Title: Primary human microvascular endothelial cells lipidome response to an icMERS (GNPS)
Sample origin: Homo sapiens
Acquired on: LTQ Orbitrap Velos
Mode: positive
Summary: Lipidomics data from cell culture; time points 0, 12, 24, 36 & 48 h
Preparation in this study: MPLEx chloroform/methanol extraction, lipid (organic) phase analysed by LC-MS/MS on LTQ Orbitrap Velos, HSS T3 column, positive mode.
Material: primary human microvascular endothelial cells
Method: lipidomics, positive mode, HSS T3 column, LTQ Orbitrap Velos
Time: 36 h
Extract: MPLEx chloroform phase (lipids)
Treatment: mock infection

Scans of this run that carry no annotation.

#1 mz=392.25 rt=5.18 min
strong (>30%): 308.1959 374.2427 392.2529
weak (<5%): 207.1126 224.1390 289.1779 290.1827 292.2014 306.1815 307.1840

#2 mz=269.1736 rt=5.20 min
strong (>30%): 251.1436
medium (5-30%): 123.0971 181.0881 195.0996 205.1675 209.1604 223.1121 233.1379 237.1195
weak (<5%): 137.0859 140.1480 165.1559 167.0331 169.1159 177.1501 189.2426 191.1407 207.1710 211.0941 213.1643 227.1839 252.2155

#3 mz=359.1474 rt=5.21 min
strong (>30%): 91.0537 302.1852 303.1884
medium (5-30%): 105.0329 275.1765 276.1779 343.2240
weak (<5%): 123.0410 197.0779 257.1641 344.2258

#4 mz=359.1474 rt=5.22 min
strong (>30%): 249.0876 251.0782 267.0802 302.1954 303.2239 341.2040
medium (5-30%): 91.0897 97.0301 105.1239 127.0213 145.0786 219.0954 231.0950 271.2303
weak (<5%): 85.1068 109.0248 123.1183 129.0198 195.0993 197.1669 201.0738 233.1833

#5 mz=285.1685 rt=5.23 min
strong (>30%): 239.1903 267.1644
medium (5-30%): 123.1639 167.1419 197.1951 211.1492 221.1396 225.1312 227.1236 229.1481 243.1482 249.1058 253.3063 257.3070 268.2419
weak (<5%): 85.1105 155.1213 169.1129 179.1897 183.1116 207.0982 241.1954

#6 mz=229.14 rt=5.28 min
strong (>30%): 96.1118 169.1287 211.1244
medium (5-30%): 151.1392 155.1933 156.0909 171.1697 173.1801 183.1920 187.1650 193.2439 194.1757 212.1540
weak (<5%): 102.1214 111.1248 114.1165 125.1571 137.1737 141.1352 147.1492 159.1588 197.1397

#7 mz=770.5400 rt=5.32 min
strong (>30%): 395.4025 398.2581 735.4749 752.3621 753.3575
medium (5-30%): 292.1905 364.2000 393.4762 406.8193 426.4411 514.2809 629.6850 635.3384 673.1907 683.1423 711.2495 717.4449 726.5558 736.1746 740.9117 757.2590 758.8282

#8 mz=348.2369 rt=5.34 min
strong (>30%): 113.0405 167.0660 285.1159 330.1872 331.1613
medium (5-30%): 97.0877 99.1123 111.0257 123.0870 127.0310 139.0945 157.1319 185.1420 227.0847 235.2404 251.2110 264.1173 267.2355 274.2209 303.2248 306.2608 313.2073

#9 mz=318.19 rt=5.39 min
strong (>30%): 255.1759 300.2131 301.1315
medium (5-30%): 97.0492 99.0992 109.0942 111.0945 113.0799 123.0797 125.0949 127.1630 137.1780 141.1008 157.1284 169.1713 171.1552 179.1717 183.1875 241.2021 272.3421 273.2173 283.1650

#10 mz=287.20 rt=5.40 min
strong (>30%): 269.1907
medium (5-30%): 227.2573 231.1269 241.1989 245.1612 259.1912 270.2480 287.2003
weak (<5%): 163.1736 169.1750 185.2163 187.1637 189.1543 191.2023 199.2006 203.1745 213.1673 215.2159 217.1506 229.2191 251.1952 255.2072

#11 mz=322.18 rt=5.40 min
strong (>30%): 277.1902 322.1759
medium (5-30%): 220.1076 221.1499 251.1606 252.1644 304.1659
weak (<5%): 109.8614 151.0719 156.1371 156.9060 176.7826 222.1543 238.1184 290.1700 305.1725

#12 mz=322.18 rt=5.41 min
strong (>30%): 251.1806 277.1552 287.1815 304.2222 305.2778
medium (5-30%): 99.1389 220.2205 221.2490 222.1832 252.2263 253.2585 286.3104 288.2705 292.2874 294.2539
weak (<5%): 101.1379 123.1139 259.2999 264.2004 265.2592 266.1454 290.2558

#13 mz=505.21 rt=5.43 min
strong (>30%): 376.3058 475.2189 476.2236
medium (5-30%): 130.1014 433.2363 445.2128 446.2601 462.2288 487.4809 488.2340
weak (<5%): 313.2686 372.4467 377.2648 411.3940 429.4021 431.3859 432.3752 447.3128 458.2794 459.3119 470.3612 477.3626

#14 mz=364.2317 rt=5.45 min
strong (>30%): 346.2411
medium (5-30%): 97.0560 99.0922 111.1045 113.1147 123.1329 140.0292 141.1226 280.2726 290.2677 292.2161 295.2850 301.1845 307.2375 308.2133 319.2550 328.3876 332.2239 347.2261
weak (<5%): 115.1023 271.1626 304.3310

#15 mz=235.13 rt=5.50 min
strong (>30%): 113.0499 167.0684 217.1360
medium (5-30%): 123.0905 161.1990 175.1258 177.2197 179.1111 189.1764 193.1446 207.2245
weak (<5%): 119.0705 121.1253 137.1478 139.1414 149.1708 151.0648 159.1826 163.2000 165.1828 191.1922 199.1784

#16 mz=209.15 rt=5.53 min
strong (>30%): 191.1050
medium (5-30%): 113.1400 123.0759 133.0808 135.0938 139.0941 149.0787 151.0971 153.0890 163.1204 165.1987 167.1025 173.1031 181.1314
weak (<5%): 56.9722 109.1112 121.1378 125.1283 126.0158 137.0701 145.1453 177.1494

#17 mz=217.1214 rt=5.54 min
strong (>30%): 155.0736 173.1015 175.1192 189.1342 199.0999 217.1197
medium (5-30%): 111.1040 129.0844 142.1433 147.1517 149.0675 157.2004 159.1734 161.0830 170.1694 185.2047 200.1403
weak (<5%): 121.1053 133.1101 171.2022 182.1586 187.1872

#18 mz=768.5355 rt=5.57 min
strong (>30%): 376.2334 392.2744 393.3627 751.6490
medium (5-30%): 334.1813 374.2366 495.4114 525.1938 535.4199 608.8740 693.8959 698.0148 710.3415 742.0139 750.9045 760.1345
weak (<5%): 325.1850 375.2771 381.2940 427.3913 633.2838 723.3848

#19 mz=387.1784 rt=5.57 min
strong (>30%): 105.0910 281.1324 331.1549
medium (5-30%): 119.0311 127.0156 233.1471 255.1565 263.0856 265.0847 369.2021
weak (<5%): 97.0353 109.0358 137.0433 145.0362 183.1360 195.1617 197.1372 203.1070 245.1249 313.2210 327.2889

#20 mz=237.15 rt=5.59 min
strong (>30%): 219.1614
medium (5-30%): 115.1016 121.0992 123.1384 167.1110 179.1416 191.2002 195.1302 201.2032 209.0881 237.1519
weak (<5%): 98.9696 109.1081 113.0654 125.1194 137.1463 149.1361 159.1454 161.1468 163.1927 181.0880 193.1288

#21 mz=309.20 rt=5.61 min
strong (>30%): 117.0728 175.0933 221.1113 253.1378 277.1261 291.1503
medium (5-30%): 59.0243 109.0447 115.0188 193.0997 195.1877 208.2029 233.1528 235.1413 239.0944 245.2427 249.1897 251.1293 263.1765 273.2301
weak (<5%): 207.0916 281.2525

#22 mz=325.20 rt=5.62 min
strong (>30%): 307.2339
medium (5-30%): 121.1576 123.1120 127.1497 137.1083 139.1191 141.1211 167.1599 179.2047 193.0990 207.1373 225.1792 237.1758 251.2694 255.1602 265.1617 267.2844 269.1394 279.2307 289.2313 293.2170 308.2063

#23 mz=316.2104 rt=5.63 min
strong (>30%): 102.0908 316.2109
medium (5-30%): 123.1164 216.1225
weak (<5%): 115.0385 128.1066 133.0488 159.0647 176.0913 184.1691 255.1584 260.1483

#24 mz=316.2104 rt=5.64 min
strong (>30%): 102.1141 216.1153
medium (5-30%): 123.1086 176.1616 184.2040 255.1997 298.2562 299.1661
weak (<5%): 115.1062 133.1471 159.0474 211.2516 213.1755 239.2542 242.2069 253.2197 260.1770 270.1857 271.2707 281.2285

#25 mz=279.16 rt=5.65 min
strong (>30%): 205.0612 261.2176
medium (5-30%): 149.0566 221.1504 243.2560
weak (<5%): 137.0805 141.1638 145.1193 151.1902 163.2039 165.1515 179.1970 193.2075 195.1713 203.1949 207.1854 219.2217 223.1281 233.2715 237.2933 247.1817 251.2598

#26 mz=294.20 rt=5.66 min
strong (>30%): 221.0825 276.1842 277.1706
medium (5-30%): 210.0743 258.2536
weak (<5%): 123.1562 124.1563 176.2095 180.2269 182.1277 204.2109 209.1746 211.1299 234.2493 236.2437 238.2339 243.1916 248.2534 249.2242 252.2730 262.3277 266.2003

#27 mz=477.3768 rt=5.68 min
strong (>30%): 102.1291
medium (5-30%): 209.1361 255.2143 376.2864 377.3881 403.3143 459.3274 460.3306
weak (<5%): 269.1721 271.2160 285.1447 313.1901 329.1789 345.2487 365.2918 378.2857 387.2693 419.3401 421.2364 432.2392 445.2679 447.1873

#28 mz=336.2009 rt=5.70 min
strong (>30%): 318.2043
medium (5-30%): 252.1472 266.2712 308.2649 319.1825
weak (<5%): 97.0850 99.0875 101.1222 169.1903 234.1886 236.2613 255.1778 262.0035 265.2227 273.3051 276.1648 278.2157 290.2773 291.2539 300.3646 301.2722 304.3135

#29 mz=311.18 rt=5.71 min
strong (>30%): 293.1841
medium (5-30%): 123.0953 153.1031 179.1131 193.0931 195.1399 223.1768 237.1437 251.1424 253.2654 255.2398 265.2212 275.1286 279.0962 283.2928
weak (<5%): 99.1014 137.1814 139.1735 165.0922 183.2032 197.1381 211.1427

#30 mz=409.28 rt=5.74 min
strong (>30%): 293.1613 391.2775 392.2503
medium (5-30%): 123.1278 221.1138 249.1860 277.1497 292.1854 309.2191 333.2640 335.2356 336.2039 349.1765 351.2998 363.2391 364.2729
weak (<5%): 137.0943 255.0580 337.2121 339.2255 361.2084 394.2688

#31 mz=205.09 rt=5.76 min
strong (>30%): 149.1430 163.0618 177.1319 187.1948
medium (5-30%): 121.1543 123.1588 135.0903 137.1662 145.0511 147.1426 159.1800 161.1606 188.0851
weak (<5%): 94.1185 111.1311 129.1282 157.1507 163.8882 169.1253 170.1985 186.2407

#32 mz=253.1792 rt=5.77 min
strong (>30%): 235.1390
medium (5-30%): 113.0380 123.0957 175.1247 183.1173 193.1250 195.1095 207.1524 211.0962 217.1185 221.0888
weak (<5%): 115.0443 137.0499 139.0898 140.0927 155.1315 165.1314 177.0769 179.1743 189.1387 197.1876 225.2079

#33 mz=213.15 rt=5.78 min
strong (>30%): 167.1035 185.1304 195.1345
medium (5-30%): 139.0766 153.1738 155.0719 177.1628
weak (<5%): 97.1254 99.1190 111.0392 113.1197 121.1479 123.1255 127.1189 135.1756 137.1041 141.1245 143.1345 149.1008 157.1939 181.1227 196.2517

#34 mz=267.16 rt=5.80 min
strong (>30%): 209.1256 249.1031
medium (5-30%): 121.0535 123.0986 127.1010 139.1077 167.0862 169.0955 193.1621 197.1114 203.1545 207.2077 211.0923 221.1062 225.0847 231.1598
weak (<5%): 119.0575 137.0886 147.0752 165.0934 191.1327 235.1344

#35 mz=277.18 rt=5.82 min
strong (>30%): 221.1089 259.1879
medium (5-30%): 137.1226 149.0898 155.1159 203.1114 217.1576 219.1801 231.1530 235.2515 241.2048 249.1884
weak (<5%): 109.1039 123.1066 165.1082 177.0957 181.1892 193.1204 201.1889 205.1108 245.2098 260.1893

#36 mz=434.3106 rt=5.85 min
strong (>30%): 376.2040 389.2463 416.3286
medium (5-30%): 97.1085 99.0829 115.1199 123.1344 155.1478 157.1343 213.1292 333.3206 344.2892 350.1585 353.2122 371.1876 383.3043 388.2001 399.2801 404.2143 417.2758
weak (<5%): 295.2485 402.1844

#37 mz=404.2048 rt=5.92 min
strong (>30%): 359.1578 387.2130
medium (5-30%): 341.1907
weak (<5%): 97.1270 123.1180 157.0291 169.1561 183.0966 195.2003 251.1821 253.1469 267.1023 301.0494 302.2435 307.1437 325.2113 327.3484 369.2784 372.3121 376.2897 385.6852 389.2525

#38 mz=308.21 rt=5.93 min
strong (>30%): 207.1123 224.1389
medium (5-30%): 102.0908 290.1880
weak (<5%): 123.0551 137.0971 149.0591 180.1085 225.1219 234.1165 281.1141 290.2171 291.1689 302.1724

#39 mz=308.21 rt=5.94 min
strong (>30%): 207.0794 224.1222 290.2043 291.1673
medium (5-30%): 221.1267 225.1493 253.2107 272.2644 273.1038
weak (<5%): 179.1396 208.1174 210.1285 232.2301 248.1131 249.2244 251.1493 252.1781 262.3290 263.2927 276.2714 277.2204 280.3440

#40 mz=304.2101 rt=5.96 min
strong (>30%): 287.2160
medium (5-30%): 245.1491 259.1962 269.2057
weak (<5%): 123.0767 149.0824 163.1503 183.1229 209.1564 217.1378 219.1474 227.1957 229.1166 231.1182 233.1136 241.1632 247.2402 249.2469 261.2951 263.2484 277.1648 288.1690

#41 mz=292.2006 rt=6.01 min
strong (>30%): 209.1412 210.1408 221.2678 222.2056 274.1531 275.1927
medium (5-30%): 113.1541 131.1562 192.0075 219.2156 234.2049 235.1816 236.2264 246.1669 247.1924 256.2280 257.1511 260.2248
weak (<5%): 149.1948 173.1535 179.1704 264.2746

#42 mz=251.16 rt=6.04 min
strong (>30%): 123.0794 209.1157 233.1508
medium (5-30%): 129.0897 149.0798 167.1833 175.0796 187.1330 191.1244 193.1557 195.2003 205.1692 215.1410 223.1403
weak (<5%): 113.1368 121.1553 137.1363 151.1750 177.1385 179.1902 181.1103 221.2084

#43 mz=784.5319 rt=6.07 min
strong (>30%): 393.4067 409.3229 754.8193 766.6619
medium (5-30%): 199.0848 208.0833 376.1703 392.3665 398.2985 408.3826 597.5059 599.6243 722.5338 724.3420 725.6758 745.5507 748.8260 749.5396 752.0367 767.5740
weak (<5%): 338.0839 375.3886

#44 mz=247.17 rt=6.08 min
strong (>30%): 191.0703 219.1278 229.1293
medium (5-30%): 125.0714 135.1501 145.1804 149.0791 173.1356 177.1221 187.1438 189.1660 201.1584 203.1793 205.1748
weak (<5%): 146.9206 151.1687 159.1674 161.2114 163.2113 175.1784 211.2659 230.1822

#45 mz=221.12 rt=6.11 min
strong (>30%): 99.0523 165.0722 203.1180
medium (5-30%): 149.0129 161.1240 163.0972 175.2221 179.1945 193.1267
weak (<5%): 109.1191 119.0730 121.1298 123.0483 125.1044 133.1019 135.0713 137.1106 151.1198 177.1124 204.1704

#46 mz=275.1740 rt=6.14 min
strong (>30%): 219.1285 257.2174
medium (5-30%): 149.1707 153.1317 201.1721 215.1761 217.1616 229.1940 233.1569 239.2181 247.1610 258.1852
weak (<5%): 109.1073 135.1393 169.1474 171.1866 175.1462 177.2206 189.2191 191.1080 203.2113 231.2258

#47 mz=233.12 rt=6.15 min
strong (>30%): 187.1319 205.1487 215.1552
medium (5-30%): 111.0686 135.1381 137.1421 149.0967 163.2034 173.0824 177.1979 189.1488 191.1306
weak (<5%): 109.1118 119.1622 133.1130 145.1591 147.1558 151.1577 157.0402 197.1738 201.1689 216.2249

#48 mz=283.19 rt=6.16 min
strong (>30%): 265.1553
medium (5-30%): 119.0512 223.1541 237.1470 239.1659 247.1750
weak (<5%): 111.0734 129.1231 136.9941 147.0423 161.1797 181.1024 195.2051 205.1768 209.1111 219.2208 225.1240 227.0297 233.1636 241.1379 251.2572 266.2899

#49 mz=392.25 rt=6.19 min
strong (>30%): 308.1956 374.2424 392.2528
weak (<5%): 207.1122 224.1384 290.1844 292.2012

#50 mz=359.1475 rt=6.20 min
strong (>30%): 91.0537 302.1855
medium (5-30%): 105.0331 303.1888
weak (<5%): 127.0386

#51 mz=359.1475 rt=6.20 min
strong (>30%): 127.0137 249.1029 251.1147 267.0892 302.2267 303.2247 341.1710
medium (5-30%): 91.0589 97.0529 145.0587 219.1919 231.0979
weak (<5%): 85.1177 105.0983 108.9966 123.1518 129.0894 189.1264 195.1850 201.1743 237.2191 342.3304

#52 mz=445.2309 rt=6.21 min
strong (>30%): 255.1583 313.1597 329.1443 371.2791 385.2793 427.2715 429.0879
medium (5-30%): 122.9986 181.0757 195.0386 197.1628 239.1152 253.1629 269.1462 295.1398 297.1246 327.2042 369.2227 387.1940 413.2949 415.0956 428.2339

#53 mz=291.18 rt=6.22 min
strong (>30%): 221.1353 235.0866 273.1625
medium (5-30%): 123.1430 149.1013 163.2110 179.0448 209.1043 217.2305 231.2264 233.1465 245.1691 249.1071 255.1288 263.1609 272.3054 274.1889
weak (<5%): 151.0680 169.1682 189.0887 207.2007 227.1336

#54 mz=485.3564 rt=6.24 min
strong (>30%): 184.1837 302.2211
medium (5-30%): 102.1147 303.1879 353.2548 385.3155 411.2585 424.2863 425.2672 455.2344 467.2477 468.3151
weak (<5%): 123.0379 128.0291 195.1158 235.1488 253.2268 255.1758 279.1392 293.2036 313.2781 453.3108

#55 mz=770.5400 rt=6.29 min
strong (>30%): 393.2881 394.2836 395.3004 735.5106 740.7066 752.6755 753.6193
medium (5-30%): 352.1766 379.4154 398.3466 409.3149 466.1046 531.5761 629.6622 644.3679 710.5735 711.7857 738.4382 741.5558 754.6463 756.6437 761.9778

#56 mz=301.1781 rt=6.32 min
strong (>30%): 275.1749
medium (5-30%): 218.1285 219.1125 260.1516
weak (<5%): 174.0910 192.1016 228.1128

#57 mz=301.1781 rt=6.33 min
strong (>30%): 275.2239
medium (5-30%): 218.1444 284.2213 285.1714
weak (<5%): 97.1207 219.1410 228.1528 246.1840 267.2057

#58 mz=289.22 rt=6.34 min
strong (>30%): 271.1628
medium (5-30%): 145.1128 163.1353 229.2687 233.1386 243.1709 253.1763 261.1422
weak (<5%): 147.0918 149.0684 159.1002 167.0762 175.1573 189.0219 191.2116 201.0691 213.1053 215.1599 219.2254 231.1677 247.1703 272.1480

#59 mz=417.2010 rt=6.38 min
strong (>30%): 399.2832
medium (5-30%): 139.1383 213.1521 265.1712 277.2034 283.2160 315.3004 327.2896 343.3439 354.3687 357.2172 359.2812 361.2184 371.1724 372.2639 373.3204 375.4201 381.2738 382.3527 385.1762 387.4620 400.2679

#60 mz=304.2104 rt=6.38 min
strong (>30%): 234.1543 277.1805
medium (5-30%): 233.1500 259.1281 268.1756 270.1579 272.1359 276.1760 286.1534 286.1887
weak (<5%): 125.8730 131.0626 213.1271 244.1404

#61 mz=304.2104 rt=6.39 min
strong (>30%): 211.2182 286.1964 287.1533
medium (5-30%): 99.1279 113.0602 125.1647 127.0152 141.1300 169.1436 188.1784 219.2208 230.2161 234.2439 237.1898 244.2280 248.1357 251.2009 258.2633 259.2084 268.1917 269.1663 277.1272

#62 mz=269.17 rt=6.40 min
strong (>30%): 251.1635
medium (5-30%): 123.0876 195.1163 197.1315 209.1964 211.0994 213.1458 223.1853 227.1577 233.2202 237.1316 241.2188 254.2025
weak (<5%): 109.1261 127.1068 135.1666 137.1692 138.1376 163.1383 169.1288 193.1877 225.1814

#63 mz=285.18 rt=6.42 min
strong (>30%): 229.1377 267.1667
medium (5-30%): 85.0812 99.0729 163.1138 167.0869 197.1032 211.2131 222.9457 225.1260 227.1405 239.1663 241.1928 243.1110 249.2252 253.1574 257.1432 268.0711
weak (<5%): 169.1805 201.1651 213.2178 215.2306
